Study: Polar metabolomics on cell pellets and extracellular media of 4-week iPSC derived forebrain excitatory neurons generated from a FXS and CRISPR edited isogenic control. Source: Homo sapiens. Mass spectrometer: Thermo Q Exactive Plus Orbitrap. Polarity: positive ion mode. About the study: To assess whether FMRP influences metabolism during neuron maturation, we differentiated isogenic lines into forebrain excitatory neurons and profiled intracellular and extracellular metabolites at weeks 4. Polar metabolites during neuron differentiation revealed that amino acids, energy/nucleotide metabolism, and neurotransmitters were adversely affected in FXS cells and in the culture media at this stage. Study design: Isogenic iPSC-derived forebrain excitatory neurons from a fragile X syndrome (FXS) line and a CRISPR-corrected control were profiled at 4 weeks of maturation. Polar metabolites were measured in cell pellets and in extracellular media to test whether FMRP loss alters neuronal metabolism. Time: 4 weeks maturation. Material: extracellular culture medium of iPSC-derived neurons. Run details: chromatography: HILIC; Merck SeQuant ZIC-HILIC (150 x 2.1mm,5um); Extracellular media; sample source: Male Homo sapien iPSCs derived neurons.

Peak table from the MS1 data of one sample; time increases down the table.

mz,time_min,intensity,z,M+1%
85.029,7.45,8.5e4,-,-
194.010,7.45,7.8e4,-,-
286.064,7.45,7.3e4,-,-
251.039,7.45,5.6e4,-,-
365.207,7.45,4.9e4,-,-
81.070,7.45,4.8e4,-,-
304.086,7.47,4.6e5,-,-
373.151,7.47,4.0e5,-,-
144.066,7.47,3.4e5,-,-
287.060,7.47,2.4e5,-,-
212.087,7.47,1.8e5,-,-
182.033,7.47,1.3e5,-,-
372.155,7.47,8.6e4,-,-
200.113,7.47,8.1e4,-,-
383.218,7.47,6.8e4,-,-
264.108,7.47,6.5e4,-,-
200.008,7.47,6.5e4,-,-
184.030,7.47,6.2e4,-,-
140.071,7.47,5.5e4,-,-
81.034,7.47,5.1e4,-,-
418.209,7.49,6.2e5,1,14
381.129,7.49,4.0e5,-,-
309.042,7.49,3.9e5,-,-
239.139,7.49,3.8e5,-,-
417.213,7.49,2.0e5,-,-
332.118,7.49,1.8e5,-,-
213.094,7.49,1.2e5,-,-
308.046,7.49,1.0e5,-,-
130.050,7.49,9.7e4,-,-
186.149,7.49,8.7e4,-,-
161.096,7.49,8.5e4,-,-
388.181,7.49,8.4e4,-,-
96.922,7.49,8.3e4,-,-
115.095,7.49,7.6e4,-,-
189.095,7.49,6.6e4,-,-
234.185,7.49,6.1e4,-,-
284.961,7.49,4.8e4,-,-
167.118,7.49,4.5e4,-,-
162.103,7.49,4.5e4,-,-
403.132,7.52,6.1e5,1,12
381.150,7.52,3.6e5,-,-
298.991,7.52,1.8e5,-,-
300.988,7.52,1.6e5,-,-
395.133,7.52,1.6e5,-,-
241.032,7.52,1.6e5,-,-
322.067,7.52,1.2e5,-,-
419.097,7.52,1.2e5,-,-
228.144,7.52,1.1e5,-,-
282.059,7.52,9.0e4,-,-
180.113,7.52,5.2e4,-,-
180.138,7.52,5.1e4,-,-
144.077,7.52,4.8e4,-,-
138.907,7.52,3.8e4,-,-
80.948,7.54,3.8e5,-,-
82.945,7.54,1.4e5,-,-
331.024,7.54,1.2e5,-,-
174.088,7.54,1.1e5,-,-
292.036,7.54,1.1e5,-,-
221.042,7.54,8.6e4,-,-
150.092,7.54,4.7e4,-,-
71.061,7.54,3.9e4,-,-
284.197,7.57,2.6e5,-,-
708.510,7.57,6.0e4,-,-
268.104,7.57,5.6e4,-,-
247.140,7.59,4.6e5,-,-
140.082,7.59,3.4e5,-,-
347.094,7.59,2.7e5,-,-
142.134,7.59,1.8e5,-,-
246.082,7.59,7.0e4,-,-
237.164,7.59,5.8e4,-,-
153.066,7.59,5.5e4,-,-
163.108,7.59,5.4e4,-,-
130.123,7.61,1.4e5,-,-
268.177,7.61,8.9e4,-,-
369.076,7.61,7.5e4,-,-
138.055,7.61,7.3e4,-,-
417.377,7.61,7.0e4,-,-
141.077,7.61,6.3e4,-,-
286.311,7.61,5.2e4,-,-
223.169,7.61,4.5e4,-,-
118.082,7.61,3.9e4,-,-
197.103,7.61,3.8e4,-,-
437.070,7.64,1.5e5,-,-
198.149,7.64,4.6e4,-,-
180.003,7.66,2.2e5,-,-
166.065,7.66,1.0e5,-,-
439.065,7.66,6.3e4,-,-
305.070,7.69,7.3e5,-,-
120.060,7.69,6.4e5,-,-
89.108,7.69,3.8e5,-,-
402.133,7.69,2.8e5,-,-
190.108,7.69,1.9e5,-,-
203.053,7.69,1.5e5,-,-
193.095,7.69,1.5e5,-,-
445.165,7.69,1.3e5,-,-
175.119,7.69,1.1e5,-,-
275.103,7.69,9.8e4,-,-
204.087,7.69,9.7e4,-,-
170.129,7.69,7.3e4,-,-
198.043,7.71,3.7e5,-,-
